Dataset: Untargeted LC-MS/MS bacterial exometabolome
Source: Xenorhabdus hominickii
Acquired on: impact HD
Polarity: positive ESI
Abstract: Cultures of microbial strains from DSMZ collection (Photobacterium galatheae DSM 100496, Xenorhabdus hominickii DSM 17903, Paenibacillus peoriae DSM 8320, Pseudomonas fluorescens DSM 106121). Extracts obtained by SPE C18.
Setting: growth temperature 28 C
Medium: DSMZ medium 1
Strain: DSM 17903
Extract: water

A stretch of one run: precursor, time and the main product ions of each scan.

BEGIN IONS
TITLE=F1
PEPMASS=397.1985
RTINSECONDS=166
70.013 372
83.995 181
84.032 194
86.050 603
110.028 368
116.030 999
120.040 342
129.063 291
134.034 185
136.038 126
169.028 344
183.120 154
229.131 490
266.094 138
END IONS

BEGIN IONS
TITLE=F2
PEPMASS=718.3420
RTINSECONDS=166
86.048 320
110.029 411
116.028 290
129.063 213
230.089 243
235.094 189
245.056 341
457.150 241
490.255 213
586.199 288
661.308 199
715.358 442
716.343 227
718.343 999
END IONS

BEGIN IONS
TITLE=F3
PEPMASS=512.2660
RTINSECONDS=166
70.013 215
86.048 300
110.030 238
120.041 259
129.064 257
136.037 234
153.068 321
169.102 999
181.067 413
197.100 952
213.097 543
241.096 322
272.142 508
338.159 244
END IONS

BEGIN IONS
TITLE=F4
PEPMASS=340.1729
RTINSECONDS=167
70.012 195
83.996 252
86.049 458
104.990 54
110.027 66
116.030 999
120.041 53
129.028 310
174.024 63
197.100 695
198.101 81
229.129 74
232.110 65
277.138 75
END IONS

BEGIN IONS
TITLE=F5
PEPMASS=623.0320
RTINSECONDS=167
331.939 82
351.949 55
393.961 175
413.966 111
415.963 105
455.981 141
475.988 169
477.983 323
540.003 822
541.005 96
558.015 268
623.033 999
END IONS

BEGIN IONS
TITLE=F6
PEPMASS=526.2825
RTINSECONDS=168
70.013 293
86.048 181
110.029 122
116.029 135
136.037 124
155.047 128
169.102 999
197.101 383
213.097 134
227.077 108
292.111 190
310.125 245
314.191 211
381.205 112
END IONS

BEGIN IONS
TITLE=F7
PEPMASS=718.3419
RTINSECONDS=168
102.010 92
110.029 338
116.031 185
213.061 86
235.095 104
245.054 195
253.110 205
342.118 109
457.149 250
494.299 82
586.200 154
660.810 204
661.312 152
718.343 999
END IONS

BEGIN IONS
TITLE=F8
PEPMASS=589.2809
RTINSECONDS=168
86.048 999
116.028 232
129.064 408
132.064 353
143.081 261
145.025 315
155.047 361
173.026 568
201.097 296
229.094 348
240.114 379
258.122 288
286.121 268
304.134 722
END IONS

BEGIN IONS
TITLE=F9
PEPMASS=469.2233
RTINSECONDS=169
70.013 316
83.996 264
86.049 224
102.011 470
116.029 124
129.028 111
132.064 257
181.067 999
182.071 112
197.101 781
198.104 147
209.065 528
243.112 443
338.123 120
END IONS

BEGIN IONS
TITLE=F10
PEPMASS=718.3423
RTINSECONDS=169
102.011 200
110.028 428
116.030 336
235.097 103
245.055 256
245.094 83
253.108 177
342.116 110
439.138 85
457.151 289
586.202 178
660.809 130
661.312 178
718.345 999
END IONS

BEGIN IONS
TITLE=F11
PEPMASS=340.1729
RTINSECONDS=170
70.013 128
72.029 48
83.996 247
86.048 442
116.030 999
117.031 42
118.046 47
129.028 158
141.029 57
169.099 40
197.100 704
213.112 35
232.109 106
277.136 53
END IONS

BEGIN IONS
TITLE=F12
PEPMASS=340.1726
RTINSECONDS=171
70.013 190
72.029 160
83.996 513
84.032 59
86.049 670
87.053 51
116.029 999
129.027 98
132.063 127
138.055 115
155.085 50
183.082 444
197.101 696
232.108 81
END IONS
